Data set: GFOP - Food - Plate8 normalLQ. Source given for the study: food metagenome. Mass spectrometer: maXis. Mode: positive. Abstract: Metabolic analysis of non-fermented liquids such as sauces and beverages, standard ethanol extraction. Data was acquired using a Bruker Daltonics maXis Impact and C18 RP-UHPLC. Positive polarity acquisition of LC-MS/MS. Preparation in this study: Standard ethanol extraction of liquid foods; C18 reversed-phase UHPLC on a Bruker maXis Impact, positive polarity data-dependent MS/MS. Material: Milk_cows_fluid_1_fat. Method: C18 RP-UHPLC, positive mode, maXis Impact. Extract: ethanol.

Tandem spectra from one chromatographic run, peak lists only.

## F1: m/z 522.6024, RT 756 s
[88.0789: 0.04, 137.0955: 0.04, 165.0930: 1.00, 166.0955: 0.09, 191.1406: 0.99, 192.1447: 0.08, 205.1252: 0.05, 522.6024: 0.16]

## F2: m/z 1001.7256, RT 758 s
[133.0872: 0.05, 133.1076: 0.03, 135.1142: 0.03, 165.0918: 0.14, 177.1137: 0.03, 188.1047: 0.05, 245.2332: 0.08, 263.2395: 0.14, 264.2451: 0.03, 307.2647: 0.83, 308.2716: 0.16, 309.2744: 0.08, 581.3562: 0.05, 581.8574: 0.03, 701.4000: 0.07, 721.4855: 0.03, 786.5062: 0.04, 787.0167: 0.10, 787.5212: 0.05, 788.0195: 0.05, 833.4704: 0.07, 834.4713: 0.03, 861.6100: 0.04, 862.1219: 0.03, 919.6090: 0.06, 920.6238: 0.03, 999.7076: 0.03, 1001.7217: 1.00]

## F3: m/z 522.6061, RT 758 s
[88.0779: 0.04, 137.0975: 0.05, 165.0925: 1.00, 166.0951: 0.11, 191.1406: 0.89, 192.1455: 0.09, 205.1261: 0.03, 522.6057: 0.14]

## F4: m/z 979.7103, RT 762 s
[133.0858: 0.07, 149.1327: 0.04, 165.0914: 0.20, 166.0920: 0.08, 191.1404: 0.09, 245.2282: 0.05, 263.2404: 0.08, 265.2552: 0.03, 307.2651: 1.00, 308.2672: 0.22, 309.2773: 0.08, 310.2784: 0.04, 341.2347: 0.04, 657.3676: 0.04, 699.9750: 0.06, 701.3929: 0.04, 764.4927: 0.06, 765.0008: 0.11, 765.5054: 0.11, 766.0046: 0.05, 790.4590: 0.05, 840.1083: 0.05, 840.6052: 0.04, 875.5858: 0.04, 876.5829: 0.05, 976.0239: 0.04, 977.2326: 0.04, 979.7007: 0.70]

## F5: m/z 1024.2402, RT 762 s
[89.0621: 0.04, 123.1161: 0.03, 133.0873: 0.05, 151.0993: 0.03, 165.0944: 0.06, 177.1162: 0.03, 245.2268: 0.08, 263.2364: 0.10, 264.2456: 0.03, 307.2657: 0.83, 308.2709: 0.17, 309.2694: 0.03, 745.4271: 0.05, 789.4488: 0.05, 809.0266: 0.08, 809.5322: 0.05, 810.0559: 0.03, 877.5049: 0.03, 878.5120: 0.03, 883.5980: 0.03, 884.1330: 0.03, 1020.0594: 0.03, 1020.3820: 0.06, 1020.7116: 0.06, 1021.0535: 0.03, 1021.7488: 0.04, 1022.7327: 0.27, 1024.2421: 1.00]

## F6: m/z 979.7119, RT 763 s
[133.0842: 0.05, 165.0928: 0.12, 177.1142: 0.06, 191.1390: 0.07, 263.2388: 0.08, 307.2656: 1.00, 308.2690: 0.17, 309.2804: 0.13, 559.3486: 0.04, 657.3752: 0.04, 764.4967: 0.06, 765.0028: 0.07, 765.4872: 0.05, 789.4243: 0.05, 875.5642: 0.05, 876.5799: 0.06, 975.7000: 0.06, 976.6890: 0.04, 979.7051: 0.86]

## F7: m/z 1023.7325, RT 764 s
[133.0854: 0.04, 135.1208: 0.03, 165.0945: 0.07, 177.1127: 0.05, 263.2380: 0.10, 307.2658: 0.73, 308.2678: 0.14, 309.2768: 0.04, 526.3509: 0.03, 592.8732: 0.03, 603.8824: 0.03, 743.9950: 0.03, 745.4183: 0.10, 746.4318: 0.05, 789.4546: 0.04, 809.0369: 0.06, 809.5361: 0.07, 810.0331: 0.05, 1007.6525: 0.03, 1008.6671: 0.03, 1019.7104: 0.03, 1020.0373: 0.05, 1020.3665: 0.08, 1020.7083: 0.08, 1021.0404: 0.04, 1021.2299: 0.03, 1021.6872: 0.03, 1023.7396: 1.00]

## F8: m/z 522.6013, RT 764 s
[88.0763: 0.05, 148.0981: 0.04, 165.0925: 0.98, 166.0957: 0.11, 191.1407: 1.00, 192.1434: 0.12, 205.1234: 0.04, 522.6022: 0.19]

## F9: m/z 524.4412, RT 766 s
[88.0777: 0.03, 137.0971: 0.03, 148.0952: 0.03, 165.0921: 0.94, 166.0962: 0.11, 191.1400: 1.00, 192.1429: 0.13, 205.1228: 0.04, 522.6033: 0.17]

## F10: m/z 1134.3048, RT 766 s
[133.0875: 0.07, 135.1194: 0.05, 166.0932: 0.03, 245.2274: 0.09, 263.2379: 0.14, 264.2453: 0.05, 283.1752: 0.03, 307.2633: 0.72, 308.2678: 0.15, 309.2783: 0.07, 311.2950: 0.06, 333.2776: 0.03, 965.5558: 0.07, 1009.5765: 0.07, 1130.2953: 0.04, 1130.8242: 0.06, 1131.3213: 0.06, 1131.4435: 0.05, 1131.7822: 0.06, 1132.3145: 0.03, 1132.4601: 0.04, 1132.8026: 0.11, 1134.3031: 1.00]

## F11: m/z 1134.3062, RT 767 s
[133.0873: 0.08, 188.1029: 0.03, 191.1420: 0.03, 245.2270: 0.07, 263.2383: 0.15, 283.1786: 0.04, 307.2667: 0.65, 308.2701: 0.11, 309.2752: 0.06, 311.2969: 0.05, 413.3331: 0.05, 636.4094: 0.04, 854.0773: 0.03, 965.5894: 0.03, 1130.3126: 0.05, 1130.7981: 0.03, 1131.3075: 0.04, 1131.7533: 0.03, 1131.8226: 0.05, 1132.2925: 0.04, 1132.7897: 0.09, 1134.3026: 1.00]

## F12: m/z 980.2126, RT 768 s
[165.0941: 0.10, 166.0945: 0.06, 191.1360: 0.07, 245.2275: 0.08, 263.2348: 0.10, 307.2629: 1.00, 308.2641: 0.21, 309.2747: 0.06, 701.3940: 0.05, 764.4985: 0.05, 764.9974: 0.12, 765.5087: 0.11, 765.9996: 0.06, 789.4542: 0.04, 875.5923: 0.09, 876.5806: 0.05, 976.3499: 0.05, 976.6803: 0.09, 978.7028: 0.79, 980.2091: 0.99]

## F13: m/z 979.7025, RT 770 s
[133.0844: 0.11, 165.0907: 0.25, 177.1122: 0.06, 191.1414: 0.12, 195.1259: 0.05, 263.2377: 0.06, 307.2644: 1.00, 308.2673: 0.19, 309.2753: 0.06, 569.3085: 0.05, 765.0011: 0.14, 765.5070: 0.12, 766.0026: 0.08, 789.4589: 0.09, 790.4648: 0.05, 839.5923: 0.06, 875.5710: 0.11, 975.6718: 0.05, 975.9917: 0.05, 976.3436: 0.09, 976.6818: 0.05, 977.0220: 0.06, 979.7079: 0.99]

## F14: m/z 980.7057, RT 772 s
[165.0919: 0.17, 177.1141: 0.05, 191.1407: 0.08, 245.2302: 0.07, 263.2405: 0.12, 307.2650: 0.84, 308.2666: 0.19, 309.2754: 0.09, 620.5183: 0.05, 699.4738: 0.05, 701.4029: 0.07, 764.5024: 0.05, 765.0087: 0.13, 765.5046: 0.09, 840.0884: 0.05, 840.5826: 0.05, 875.5731: 0.07, 876.5813: 0.08, 978.6965: 0.76, 979.1974: 0.92, 980.7137: 1.00]

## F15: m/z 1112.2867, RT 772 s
[144.0770: 0.04, 188.1011: 0.05, 191.1382: 0.04, 232.1269: 0.05, 245.2246: 0.05, 263.2404: 0.11, 307.2650: 0.84, 308.2659: 0.16, 309.2782: 0.11, 311.2997: 0.04, 341.2325: 0.05, 363.2471: 0.05, 921.5341: 0.07, 965.5648: 0.04, 966.5588: 0.05, 1108.0804: 0.06, 1108.4193: 0.10, 1108.7462: 0.04, 1109.0988: 0.04, 1109.8145: 0.04, 1110.3105: 0.04, 1112.2904: 1.00]

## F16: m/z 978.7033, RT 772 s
[89.0591: 0.09, 123.1205: 0.05, 133.0858: 0.07, 165.0911: 0.28, 166.0925: 0.11, 177.1153: 0.05, 191.1373: 0.12, 245.2278: 0.06, 263.2385: 0.13, 307.2645: 1.00, 308.2682: 0.29, 309.2742: 0.10, 311.2735: 0.05, 559.3498: 0.06, 619.5092: 0.04, 700.4623: 0.05, 764.4929: 0.08, 765.0026: 0.19, 765.5034: 0.15, 789.4514: 0.10, 875.5744: 0.09, 976.0114: 0.09, 976.3473: 0.06, 976.6682: 0.08, 978.6969: 0.54]

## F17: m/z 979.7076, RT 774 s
[133.0862: 0.06, 151.1530: 0.07, 165.0939: 0.20, 191.1416: 0.10, 245.2282: 0.11, 263.2406: 0.13, 307.2650: 0.98, 308.2676: 0.17, 309.2821: 0.08, 657.3682: 0.06, 699.4639: 0.07, 701.3914: 0.09, 703.4099: 0.05, 764.9974: 0.22, 765.4982: 0.21, 766.0040: 0.07, 789.4538: 0.05, 839.5901: 0.05, 875.5920: 0.06, 975.9988: 0.08, 976.3461: 0.07, 976.6894: 0.11, 979.7073: 1.00]

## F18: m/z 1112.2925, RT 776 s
[89.0597: 0.02, 133.0894: 0.04, 144.0742: 0.04, 147.1206: 0.03, 177.1120: 0.04, 188.1061: 0.03, 191.1458: 0.03, 245.2281: 0.04, 263.2421: 0.09, 307.2648: 0.63, 308.2700: 0.14, 309.2791: 0.06, 311.3005: 0.03, 921.5377: 0.05, 965.5533: 0.03, 1108.0884: 0.05, 1108.4111: 0.03, 1108.7820: 0.05, 1109.0934: 0.02, 1109.2955: 0.03, 1109.8125: 0.02, 1110.3081: 0.04, 1110.7848: 0.07, 1112.2903: 1.00]

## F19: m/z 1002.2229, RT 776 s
[109.1036: 0.04, 123.1169: 0.03, 133.0887: 0.05, 137.1330: 0.04, 165.0903: 0.06, 177.1162: 0.03, 245.2266: 0.11, 263.2389: 0.13, 307.2654: 0.78, 308.2679: 0.17, 309.2834: 0.06, 504.8400: 0.05, 570.3735: 0.03, 701.3896: 0.09, 702.4052: 0.03, 715.5478: 0.03, 721.4865: 0.04, 745.4293: 0.07, 746.4351: 0.03, 786.5092: 0.03, 787.0196: 0.13, 787.5152: 0.12, 788.0272: 0.06, 788.5028: 0.03, 999.2318: 0.03, 999.6933: 0.05, 1000.7166: 0.33, 1002.2236: 1.00]

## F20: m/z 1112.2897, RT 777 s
[133.0842: 0.05, 163.1492: 0.03, 166.0939: 0.03, 177.1132: 0.04, 245.2278: 0.06, 263.2383: 0.08, 307.2648: 0.48, 308.2684: 0.14, 309.2795: 0.04, 311.2982: 0.03, 351.2924: 0.05, 921.5236: 0.04, 965.5601: 0.04, 1108.0868: 0.02, 1108.4309: 0.05, 1108.7631: 0.08, 1109.0924: 0.04, 1109.4312: 0.03, 1109.7798: 0.04, 1110.6538: 0.03, 1110.7722: 0.07, 1112.2899: 1.00]

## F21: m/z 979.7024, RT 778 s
[133.0833: 0.07, 165.0914: 0.29, 166.0943: 0.04, 177.1145: 0.06, 191.1399: 0.17, 239.1517: 0.04, 263.2374: 0.11, 264.2451: 0.05, 283.1741: 0.04, 307.2654: 1.00, 308.2677: 0.23, 309.2789: 0.11, 482.3130: 0.04, 548.3528: 0.04, 569.3170: 0.04, 657.3695: 0.08, 701.3934: 0.05, 764.5020: 0.03, 765.0083: 0.17, 765.4977: 0.04, 766.0096: 0.06, 789.4520: 0.12, 875.5594: 0.07, 876.5701: 0.04, 963.6316: 0.04, 976.0106: 0.11, 976.3338: 0.10, 979.7049: 0.98]

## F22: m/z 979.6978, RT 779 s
[95.0867: 0.04, 133.0867: 0.09, 151.0938: 0.04, 165.0916: 0.15, 177.1126: 0.05, 191.1374: 0.08, 245.2285: 0.10, 263.2354: 0.19, 307.2651: 1.00, 308.2697: 0.16, 309.2741: 0.07, 559.3434: 0.05, 613.3484: 0.03, 657.3776: 0.06, 701.3986: 0.04, 764.4881: 0.06, 765.0018: 0.12, 765.5018: 0.12, 766.0052: 0.04, 766.5024: 0.03, 789.4520: 0.06, 875.5685: 0.08, 963.6273: 0.04, 975.7089: 0.04, 976.0079: 0.06, 976.3526: 0.12, 976.6839: 0.06, 979.7065: 0.96]

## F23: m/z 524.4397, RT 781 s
[165.0919: 1.00, 166.0949: 0.11, 191.1398: 0.98, 192.1426: 0.11, 205.1239: 0.05, 522.5989: 0.12]

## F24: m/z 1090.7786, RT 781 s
[89.0598: 0.04, 133.0849: 0.10, 151.0972: 0.03, 165.0925: 0.03, 175.1503: 0.03, 177.1136: 0.03, 195.1244: 0.04, 245.2271: 0.06, 263.2394: 0.19, 264.2433: 0.05, 283.1733: 0.03, 307.2632: 1.00, 308.2681: 0.31, 309.2746: 0.07, 341.2349: 0.03, 877.4915: 0.06, 1087.4086: 0.03, 1087.7615: 0.04, 1088.0881: 0.04, 1088.3057: 0.04, 1088.4249: 0.03, 1088.7686: 0.16, 1089.0842: 0.05, 1089.2606: 0.18, 1090.7797: 0.80]

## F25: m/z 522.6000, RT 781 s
[88.0773: 0.05, 137.0964: 0.03, 148.0972: 0.03, 165.0919: 1.00, 166.0949: 0.11, 191.1398: 0.92, 192.1441: 0.09, 205.1238: 0.03, 522.5998: 0.10]

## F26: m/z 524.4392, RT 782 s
[88.0764: 0.04, 148.0963: 0.03, 165.0915: 1.00, 166.0952: 0.11, 191.1396: 0.94, 192.1436: 0.10, 205.1238: 0.05, 522.5989: 0.13]

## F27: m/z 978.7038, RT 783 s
[95.0874: 0.03, 133.0874: 0.06, 165.0912: 0.18, 166.0939: 0.04, 177.1148: 0.05, 191.1393: 0.12, 245.2285: 0.07, 263.2388: 0.13, 264.2428: 0.03, 307.2641: 1.00, 308.2681: 0.24, 309.2777: 0.08, 657.3716: 0.05, 765.0040: 0.09, 765.5056: 0.09, 789.4468: 0.05, 875.5568: 0.04, 975.6735: 0.08, 976.0132: 0.13, 976.3443: 0.14, 976.6676: 0.06, 977.0061: 0.04, 978.6927: 0.36]

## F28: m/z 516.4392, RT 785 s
[114.0906: 0.07, 137.0970: 0.03, 151.0743: 0.04, 165.0918: 1.00, 166.0951: 0.11, 175.1449: 0.46, 176.1487: 0.04, 191.1400: 0.30, 205.1197: 0.05]

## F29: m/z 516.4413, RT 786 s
[114.0925: 0.09, 137.0968: 0.04, 165.0915: 1.00, 166.0951: 0.13, 175.1446: 0.44, 176.1456: 0.04, 177.0918: 0.03, 191.1066: 0.04, 191.1389: 0.28]

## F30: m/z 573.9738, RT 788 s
[100.0765: 0.04, 165.0919: 1.00, 166.0961: 0.11, 185.1326: 0.03, 187.1436: 0.06, 205.1228: 0.05, 286.2121: 0.03, 288.1917: 0.04, 288.2330: 0.05, 290.2091: 0.65, 291.2110: 0.13, 365.1081: 0.06, 429.3820: 0.03]

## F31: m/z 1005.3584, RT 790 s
[89.0611: 0.05, 109.1022: 0.04, 133.0867: 0.11, 177.1132: 0.08, 195.1243: 0.03, 226.9510: 0.04, 245.2252: 0.09, 263.2389: 0.13, 307.2636: 1.00, 308.2670: 0.24, 309.2766: 0.06, 351.2905: 0.05, 525.2873: 0.03, 629.4260: 0.03, 1001.7205: 0.03, 1002.2201: 0.07, 1002.7239: 0.06, 1003.2275: 0.06, 1003.7267: 0.04, 1005.3652: 0.12]

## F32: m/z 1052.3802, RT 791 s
[89.0613: 0.05, 133.0878: 0.16, 177.1134: 0.09, 191.1393: 1.00, 192.1416: 0.16, 197.1264: 0.08, 245.2256: 0.06, 263.2369: 0.09, 307.2638: 0.59, 308.2661: 0.12, 309.2763: 0.03, 619.5028: 0.17, 620.5089: 0.19, 621.5135: 0.06, 623.4783: 0.03, 624.4860: 0.12, 625.4880: 0.13, 626.4985: 0.04]

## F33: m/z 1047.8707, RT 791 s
[89.0618: 0.03, 133.0874: 0.06, 177.1129: 0.04, 191.1393: 1.00, 192.1410: 0.08, 245.2272: 0.04, 263.2373: 0.05, 307.2628: 0.30, 308.2672: 0.06, 619.5059: 0.31, 620.5071: 0.16, 621.5050: 0.03]

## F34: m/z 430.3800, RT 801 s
[136.0895: 0.05, 137.0955: 0.05, 164.0827: 0.28, 165.0914: 1.00, 166.0938: 0.11, 177.0959: 0.04, 191.1064: 0.04, 203.1072: 0.03, 205.1214: 0.10, 430.3819: 0.26]

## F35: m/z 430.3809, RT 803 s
[121.0672: 0.04, 137.0932: 0.04, 164.0836: 0.23, 165.0906: 1.00, 166.0951: 0.13, 205.1205: 0.05, 430.3819: 0.22]

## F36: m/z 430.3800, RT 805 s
[136.0865: 0.05, 137.0916: 0.03, 164.0849: 0.23, 165.0910: 1.00, 166.0937: 0.09, 205.1213: 0.04, 430.3807: 0.16]

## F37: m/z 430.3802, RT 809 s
[164.0837: 0.16, 165.0914: 1.00, 166.0922: 0.10, 205.1224: 0.06, 307.2665: 0.05, 430.3788: 0.16]
